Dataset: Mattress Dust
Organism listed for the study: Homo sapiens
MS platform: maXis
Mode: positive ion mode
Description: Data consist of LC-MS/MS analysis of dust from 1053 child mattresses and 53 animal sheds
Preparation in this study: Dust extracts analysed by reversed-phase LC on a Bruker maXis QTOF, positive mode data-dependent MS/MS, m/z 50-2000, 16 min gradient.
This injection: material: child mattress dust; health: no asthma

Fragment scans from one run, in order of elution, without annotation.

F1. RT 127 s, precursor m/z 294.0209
[mass=144.0808;height=37|mass=188.0661;height=27|mass=193.0755;height=41|mass=194.0819;height=76|mass=195.0908;height=30|mass=217.0765;height=31|mass=226.0746;height=100|mass=233.0678;height=43|mass=275.0485;height=26]

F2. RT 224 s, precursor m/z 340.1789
[mass=337.6696;height=100|mass=340.1837;height=59]

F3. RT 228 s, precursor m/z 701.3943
[mass=701.3921;height=100]

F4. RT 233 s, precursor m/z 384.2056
[mass=245.0702;height=9|mass=381.6989;height=8|mass=382.1911;height=9|mass=384.2025;height=100]

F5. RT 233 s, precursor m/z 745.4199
[mass=745.4168;height=100]

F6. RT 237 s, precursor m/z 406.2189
[mass=133.0856;height=5|mass=144.0786;height=6|mass=360.2582;height=5|mass=403.7144;height=5|mass=406.2165;height=100]

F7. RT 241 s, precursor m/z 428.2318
[mass=133.0868;height=4|mass=189.0486;height=4|mass=199.0903;height=4|mass=233.0672;height=4|mass=285.1819;height=4|mass=347.1740;height=5|mass=425.7166;height=5|mass=426.2227;height=7|mass=428.2308;height=100]

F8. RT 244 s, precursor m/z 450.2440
[mass=111.0396;height=2|mass=133.0860;height=5|mass=144.0829;height=4|mass=189.0439;height=2|mass=321.1204;height=2|mass=447.7305;height=4|mass=448.2388;height=3|mass=450.2434;height=100]

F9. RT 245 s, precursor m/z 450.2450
[mass=331.0558;height=6|mass=447.7376;height=12|mass=448.2313;height=8|mass=450.2433;height=100]

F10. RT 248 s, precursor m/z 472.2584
[mass=133.0819;height=4|mass=161.0639;height=3|mass=469.2480;height=6|mass=469.7473;height=6|mass=470.2415;height=3|mass=472.2552;height=100]

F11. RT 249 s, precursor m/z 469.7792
[mass=133.0876;height=100|mass=177.1144;height=45|mass=306.1524;height=57]

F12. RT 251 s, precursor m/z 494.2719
[mass=133.0881;height=4|mass=144.0741;height=4|mass=177.1131;height=3|mass=221.1352;height=3|mass=491.2656;height=4|mass=491.7607;height=6|mass=492.2609;height=6|mass=494.2693;height=100]

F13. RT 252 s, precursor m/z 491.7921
[mass=133.0846;height=100|mass=177.1103;height=66|mass=178.1176;height=31|mass=199.0956;height=29]

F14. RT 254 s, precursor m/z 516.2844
[mass=144.0778;height=4|mass=166.0898;height=2|mass=177.1088;height=3|mass=233.0648;height=2|mass=513.2713;height=4|mass=513.7752;height=4|mass=514.2738;height=5|mass=516.2847;height=100]

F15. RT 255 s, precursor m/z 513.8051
[mass=144.0756;height=100|mass=166.0883;height=64|mass=177.1133;height=59|mass=188.1063;height=82]

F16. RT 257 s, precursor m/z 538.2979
[mass=133.0873;height=3|mass=144.0767;height=4|mass=166.0859;height=2|mass=177.1118;height=3|mass=535.2792;height=5|mass=535.7889;height=5|mass=536.2797;height=3|mass=538.2960;height=100]

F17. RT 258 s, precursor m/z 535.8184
[mass=133.0864;height=100|mass=144.0750;height=50|mass=177.1106;height=59]

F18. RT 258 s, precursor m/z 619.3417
[mass=569.3141;height=6|mass=619.3416;height=100]

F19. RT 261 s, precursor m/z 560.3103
[mass=133.0875;height=7|mass=177.1117;height=6|mass=557.2952;height=9|mass=557.8041;height=3|mass=558.2953;height=3|mass=560.3100;height=100]

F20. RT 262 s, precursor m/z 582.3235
[mass=144.0766;height=3|mass=166.0887;height=2|mass=177.1138;height=4|mass=579.3219;height=3|mass=579.8168;height=2|mass=580.3174;height=3|mass=582.3234;height=100]

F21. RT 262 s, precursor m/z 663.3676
[mass=133.0893;height=4|mass=482.2496;height=5|mass=569.3129;height=7|mass=660.3574;height=7|mass=660.8585;height=5|mass=661.3632;height=9|mass=663.3677;height=100]

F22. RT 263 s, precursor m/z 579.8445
[mass=133.0838;height=100|mass=144.0770;height=62|mass=166.0909;height=44|mass=177.1109;height=69]

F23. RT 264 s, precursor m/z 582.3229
[mass=133.0875;height=5|mass=144.0762;height=6|mass=579.3278;height=6|mass=582.3226;height=100]

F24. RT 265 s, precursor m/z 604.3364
[mass=133.0862;height=5|mass=144.0788;height=2|mass=177.1072;height=3|mass=210.1175;height=3|mass=601.3253;height=5|mass=604.3347;height=100]

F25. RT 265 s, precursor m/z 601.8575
[mass=133.0861;height=100|mass=144.0747;height=85|mass=166.0916;height=72|mass=177.1122;height=96]

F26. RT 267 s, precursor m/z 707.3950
[mass=437.2349;height=5|mass=613.3366;height=5|mass=657.3592;height=5|mass=704.3940;height=8|mass=704.8747;height=6|mass=707.3928;height=100]

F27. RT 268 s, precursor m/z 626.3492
[mass=133.0862;height=3|mass=144.0768;height=4|mass=166.0927;height=3|mass=624.3331;height=3|mass=626.3492;height=100]

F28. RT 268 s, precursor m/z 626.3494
[mass=133.0819;height=11|mass=177.1090;height=5|mass=626.3458;height=100]

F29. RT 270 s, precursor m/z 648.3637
[mass=144.0748;height=4|mass=166.0885;height=4|mass=645.8518;height=4|mass=648.3617;height=100]

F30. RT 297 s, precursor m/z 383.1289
[mass=107.0480;height=6|mass=109.0397;height=6|mass=114.0372;height=46|mass=125.0352;height=22|mass=137.0337;height=26|mass=160.0428;height=100|mass=164.0694;height=7|mass=173.0689;height=7|mass=183.0388;height=16|mass=187.0532;height=10|mass=211.0511;height=15|mass=229.0637;height=23|mass=240.0544;height=8|mass=257.0591;height=14]

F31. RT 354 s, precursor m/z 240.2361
[mass=95.0846;height=5|mass=109.1008;height=6|mass=130.9962;height=2|mass=159.0547;height=2|mass=165.1633;height=2|mass=183.1734;height=19|mass=184.1774;height=3|mass=240.2324;height=100]

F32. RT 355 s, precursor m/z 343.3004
[mass=95.0862;height=4|mass=109.1015;height=6|mass=123.1165;height=2|mass=165.1642;height=2|mass=183.1749;height=29|mass=184.1777;height=3|mass=240.2354;height=100|mass=240.7434;height=9|mass=241.2368;height=62|mass=242.2384;height=6]

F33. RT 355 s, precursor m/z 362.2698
[mass=109.0993;height=6|mass=126.0516;height=10|mass=183.1746;height=5|mass=240.2315;height=100|mass=241.1486;height=3|mass=241.2367;height=7|mass=256.1664;height=3|mass=262.2134;height=31|mass=296.1902;height=5|mass=307.2716;height=54|mass=316.2084;height=3|mass=335.2363;height=4|mass=355.2644;height=12]

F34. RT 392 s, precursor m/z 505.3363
[mass=503.3559;height=4|mass=505.3361;height=100]

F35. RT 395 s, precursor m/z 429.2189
[mass=133.0648;height=6|mass=254.2488;height=3|mass=298.2731;height=12|mass=307.2614;height=3|mass=327.1491;height=8|mass=341.1700;height=4|mass=371.1259;height=3|mass=400.1784;height=5|mass=401.1839;height=3|mass=429.2178;height=100]

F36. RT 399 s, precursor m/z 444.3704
[mass=95.0858;height=5|mass=99.0443;height=14|mass=109.1002;height=5|mass=133.1011;height=7|mass=147.1175;height=5|mass=245.2249;height=11|mass=263.2374;height=11|mass=307.2629;height=100|mass=308.2671;height=26|mass=309.2700;height=6|mass=325.2720;height=20|mass=399.1698;height=32|mass=400.1730;height=11|mass=444.3685;height=40]

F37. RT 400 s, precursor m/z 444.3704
[mass=95.0846;height=8|mass=99.0440;height=21|mass=105.0696;height=7|mass=113.9655;height=6|mass=133.1017;height=7|mass=161.1318;height=8|mass=245.2240;height=11|mass=263.2363;height=11|mass=307.2628;height=100|mass=308.2661;height=26|mass=323.2553;height=8|mass=325.2743;height=11|mass=399.1685;height=20|mass=444.3694;height=41]

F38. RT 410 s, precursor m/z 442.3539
[mass=99.0442;height=6|mass=109.1005;height=9|mass=135.1143;height=10|mass=141.1248;height=11|mass=169.1599;height=7|mass=183.1375;height=5|mass=251.2363;height=6|mass=261.2219;height=11|mass=307.2650;height=6|mass=323.2568;height=100|mass=324.2593;height=24|mass=415.2033;height=40|mass=416.2037;height=12|mass=442.3513;height=28]

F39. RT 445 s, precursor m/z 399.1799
[mass=99.0443;height=2|mass=142.9392;height=5|mass=281.2476;height=100|mass=282.2513;height=17|mass=399.1794;height=16]

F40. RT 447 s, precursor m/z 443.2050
[mass=142.9384;height=22|mass=193.0649;height=3|mass=195.0611;height=3|mass=323.2603;height=2|mass=363.2472;height=5|mass=370.1958;height=3|mass=383.1578;height=3|mass=437.1884;height=4|mass=443.2056;height=100]

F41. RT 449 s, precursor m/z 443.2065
[mass=142.9387;height=15|mass=175.0508;height=2|mass=193.0668;height=4|mass=195.0594;height=5|mass=363.2474;height=11|mass=370.1965;height=3|mass=370.6951;height=3|mass=419.1730;height=3|mass=443.2059;height=100]

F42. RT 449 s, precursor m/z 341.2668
[mass=95.0857;height=5|mass=255.2317;height=100|mass=282.2809;height=34|mass=283.2819;height=7|mass=326.3023;height=6|mass=327.0787;height=7]

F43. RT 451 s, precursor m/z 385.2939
[mass=161.0917;height=5|mass=269.2468;height=100|mass=270.2520;height=5|mass=282.2824;height=10|mass=326.3030;height=12|mass=327.0786;height=5|mass=327.3045;height=5|mass=385.2930;height=9]

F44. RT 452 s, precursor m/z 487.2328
[mass=142.9378;height=11|mass=195.0594;height=4|mass=352.3189;height=4|mass=365.1479;height=8|mass=366.1530;height=4|mass=367.2837;height=11|mass=383.1573;height=15|mass=384.1595;height=3|mass=401.1685;height=16|mass=419.1761;height=33|mass=420.1798;height=5|mass=437.1893;height=14|mass=438.1925;height=4|mass=487.2312;height=100]

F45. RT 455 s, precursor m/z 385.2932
[mass=269.2472;height=100|mass=326.3047;height=10|mass=385.2951;height=3]

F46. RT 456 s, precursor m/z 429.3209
[mass=308.2942;height=24|mass=309.2998;height=9|mass=429.3184;height=100]

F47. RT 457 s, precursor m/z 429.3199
[mass=308.2935;height=16|mass=309.2976;height=5|mass=429.3179;height=100]

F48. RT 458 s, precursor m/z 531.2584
[mass=411.3057;height=10|mass=451.2923;height=4|mass=531.2563;height=100]

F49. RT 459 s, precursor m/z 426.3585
[mass=91.0541;height=2|mass=95.0858;height=10|mass=109.1012;height=4|mass=123.1165;height=3|mass=163.1086;height=2|mass=209.1550;height=2|mass=307.2635;height=100|mass=308.2662;height=23|mass=365.1413;height=3|mass=426.3592;height=21]

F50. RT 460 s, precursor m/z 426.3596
[mass=91.0534;height=2|mass=95.0852;height=5|mass=109.1012;height=5|mass=123.1162;height=4|mass=133.1018;height=2|mass=137.1326;height=5|mass=151.1474;height=2|mass=187.1483;height=2|mass=307.2635;height=100|mass=308.2660;height=25|mass=309.2686;height=3|mass=419.1768;height=2|mass=426.3568;height=15]

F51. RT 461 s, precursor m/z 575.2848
[mass=455.3346;height=9|mass=456.3554;height=4|mass=495.3332;height=9|mass=575.2834;height=100]

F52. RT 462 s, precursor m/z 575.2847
[mass=455.3340;height=11|mass=456.3394;height=3|mass=495.3258;height=2|mass=575.2840;height=100]

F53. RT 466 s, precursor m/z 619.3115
[mass=499.3580;height=8|mass=500.3669;height=2|mass=539.3580;height=2|mass=617.4066;height=2|mass=619.3112;height=100]

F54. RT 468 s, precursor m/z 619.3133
[mass=195.0638;height=1|mass=265.1019;height=1|mass=499.3607;height=6|mass=500.3611;height=1|mass=539.3546;height=1|mass=540.3521;height=1|mass=617.2906;height=1|mass=619.3103;height=100]

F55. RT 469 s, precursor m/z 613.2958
[mass=189.0434;height=4|mass=207.0538;height=9|mass=233.0677;height=20|mass=251.0806;height=9|mass=277.0954;height=11|mass=303.1135;height=4|mass=445.2799;height=8|mass=489.3129;height=13|mass=490.3085;height=5|mass=533.3377;height=43|mass=534.3333;height=11|mass=613.2920;height=100]

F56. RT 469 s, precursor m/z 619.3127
[mass=133.0851;height=1|mass=206.0578;height=1|mass=499.3607;height=6|mass=500.3651;height=2|mass=539.3505;height=2|mass=577.1385;height=1|mass=596.6134;height=1|mass=619.3101;height=100]

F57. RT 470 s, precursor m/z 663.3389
[mass=543.3849;height=5|mass=544.3950;height=1|mass=561.3957;height=1|mass=583.3761;height=1|mass=661.0780;height=1|mass=663.3363;height=100]

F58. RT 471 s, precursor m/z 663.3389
[mass=543.3855;height=7|mass=544.3867;height=2|mass=562.3914;height=1|mass=583.3859;height=1|mass=661.3864;height=1|mass=663.3367;height=100]

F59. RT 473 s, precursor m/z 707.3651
[mass=587.4139;height=4|mass=588.4188;height=1|mass=605.4293;height=1|mass=606.4277;height=1|mass=607.4256;height=1|mass=608.4286;height=2|mass=704.4261;height=2|mass=705.4276;height=2|mass=707.3624;height=100]

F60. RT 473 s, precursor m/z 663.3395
[mass=177.1099;height=2|mass=543.3909;height=4|mass=660.4050;height=2|mass=661.3943;height=5|mass=663.3363;height=100]

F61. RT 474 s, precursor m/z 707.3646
[mass=587.4162;height=4|mass=588.4193;height=1|mass=605.4364;height=1|mass=606.4263;height=1|mass=607.4250;height=1|mass=704.3995;height=1|mass=705.4085;height=1|mass=707.3640;height=100]

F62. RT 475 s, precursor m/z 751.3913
[mass=631.4420;height=2|mass=650.4543;height=1|mass=651.4481;height=4|mass=749.4321;height=2|mass=749.4995;height=2|mass=751.3885;height=100]

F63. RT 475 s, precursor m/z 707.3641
[mass=587.4066;height=4|mass=705.4035;height=3|mass=705.4590;height=2|mass=707.3619;height=100]

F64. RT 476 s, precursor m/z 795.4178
[mass=693.4543;height=2|mass=694.4816;height=4|mass=695.4900;height=4|mass=795.4132;height=100]

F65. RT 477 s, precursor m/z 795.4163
[mass=675.4703;height=4|mass=694.4711;height=5|mass=695.4824;height=5|mass=795.4146;height=100]

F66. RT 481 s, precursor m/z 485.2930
[mass=425.1859;height=17|mass=482.2785;height=16|mass=485.2903;height=100]

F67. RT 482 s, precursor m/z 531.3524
[mass=529.3293;height=3|mass=531.3516;height=100]

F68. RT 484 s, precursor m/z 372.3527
[mass=283.2663;height=100|mass=283.8166;height=4|mass=284.2678;height=48|mass=285.2690;height=4|mass=310.3109;height=2|mass=372.3495;height=21]

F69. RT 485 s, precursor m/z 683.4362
[mass=385.1825;height=2|mass=683.4341;height=100]

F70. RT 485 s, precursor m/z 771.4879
[mass=771.4858;height=100]

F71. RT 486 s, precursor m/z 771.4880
[mass=771.4899;height=100]

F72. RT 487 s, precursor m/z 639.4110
[mass=553.2963;height=1|mass=639.4097;height=100]

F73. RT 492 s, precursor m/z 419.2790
[mass=293.1380;height=2|mass=294.1374;height=3|mass=297.2109;height=3|mass=297.2775;height=31|mass=298.2812;height=22|mass=299.2829;height=4|mass=315.2165;height=2|mass=333.1671;height=3|mass=416.3703;height=3|mass=417.3737;height=3|mass=419.2762;height=100]

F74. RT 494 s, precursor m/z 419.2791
[mass=155.0669;height=1|mass=171.0608;height=2|mass=200.1026;height=1|mass=253.1887;height=1|mass=293.1349;height=5|mass=297.2781;height=11|mass=298.2813;height=7|mass=299.2829;height=2|mass=315.2118;height=2|mass=333.1621;height=2|mass=417.3716;height=1|mass=419.2764;height=100]

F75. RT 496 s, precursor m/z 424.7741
[mass=109.0986;height=3|mass=309.2782;height=100|mass=310.2799;height=2|mass=357.2328;height=2|mass=385.1789;height=2|mass=424.7707;height=3]

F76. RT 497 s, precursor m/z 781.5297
[mass=781.5270;height=100]

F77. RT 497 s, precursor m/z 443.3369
[mass=140.1049;height=9|mass=283.2649;height=32|mass=284.2689;height=14|mass=397.2150;height=9|mass=441.3255;height=8|mass=443.3348;height=100]

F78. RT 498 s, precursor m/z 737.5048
[mass=133.0871;height=1|mass=737.5013;height=100]

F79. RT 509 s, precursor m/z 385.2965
[mass=297.2791;height=29|mass=298.2818;height=5|mass=299.2833;height=1|mass=324.3258;height=1|mass=385.2948;height=100]

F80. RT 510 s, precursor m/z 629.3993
[mass=627.3723;height=10|mass=629.3969;height=100]

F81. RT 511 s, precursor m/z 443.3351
[mass=135.1165;height=2|mass=309.2784;height=100|mass=310.2816;height=35|mass=311.2868;height=4|mass=323.2967;height=11|mass=324.3205;height=3|mass=325.3095;height=2|mass=443.3346;height=75]

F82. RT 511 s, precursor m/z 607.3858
[mass=144.0785;height=6|mass=166.0896;height=6|mass=605.4229;height=28|mass=607.3842;height=100]

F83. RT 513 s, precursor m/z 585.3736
[mass=133.0871;height=4|mass=144.0767;height=3|mass=177.1088;height=4|mass=333.1967;height=4|mass=582.3745;height=4|mass=585.3724;height=100]

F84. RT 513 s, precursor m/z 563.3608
[mass=133.0842;height=3|mass=144.0747;height=4|mass=177.1111;height=4|mass=188.0997;height=2|mass=289.1525;height=2|mass=333.1880;height=2|mass=427.2073;height=2|mass=560.3568;height=4|mass=560.8568;height=2|mass=561.3996;height=18|mass=563.3596;height=100]

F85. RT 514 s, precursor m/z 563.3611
[mass=133.0831;height=2|mass=166.0953;height=4|mass=177.1121;height=2|mass=333.1895;height=3|mass=377.2209;height=2|mass=427.2025;height=3|mass=560.8442;height=2|mass=561.3964;height=10|mass=563.3583;height=100]

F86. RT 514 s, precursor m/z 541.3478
[mass=133.0856;height=2|mass=144.0749;height=2|mass=166.0897;height=2|mass=177.1099;height=2|mass=283.2639;height=1|mass=289.1632;height=2|mass=333.1875;height=1|mass=340.3198;height=2|mass=377.2112;height=2|mass=525.2778;height=1|mass=538.3336;height=2|mass=538.8340;height=2|mass=539.3404;height=3|mass=541.3450;height=100]

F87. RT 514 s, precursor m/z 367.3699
[mass=256.1229;height=1|mass=309.2816;height=2|mass=323.3372;height=2|mass=324.3264;height=17|mass=325.3288;height=3|mass=367.3686;height=100]

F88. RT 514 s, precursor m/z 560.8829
[mass=133.0839;height=100|mass=144.0744;height=80|mass=177.1149;height=94|mass=333.1890;height=86|mass=427.2186;height=100]

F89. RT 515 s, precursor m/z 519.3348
[mass=133.0852;height=2|mass=144.0768;height=2|mass=166.0887;height=1|mass=177.1116;height=2|mass=188.1050;height=1|mass=221.1388;height=1|mass=265.1649;height=1|mass=289.1624;height=1|mass=333.1884;height=2|mass=359.2078;height=1|mass=516.3242;height=2|mass=516.8232;height=2|mass=517.3725;height=7|mass=519.3329;height=100]

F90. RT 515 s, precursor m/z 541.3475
[mass=133.0864;height=5|mass=144.0748;height=5|mass=166.0852;height=3|mass=177.1098;height=2|mass=188.0998;height=2|mass=269.2482;height=2|mass=289.1625;height=3|mass=333.1896;height=4|mass=340.3233;height=2|mass=538.3311;height=3|mass=538.8392;height=3|mass=539.3375;height=2|mass=541.3459;height=100]

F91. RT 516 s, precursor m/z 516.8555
[mass=133.0853;height=100|mass=144.0800;height=45|mass=177.1117;height=69|mass=187.1330;height=60|mass=188.1012;height=34|mass=221.1378;height=34|mass=251.0779;height=26|mass=283.2611;height=74|mass=333.1897;height=75|mass=375.1975;height=26|mass=377.2116;height=37|mass=378.2191;height=24|mass=421.2401;height=25|mass=481.2675;height=29]
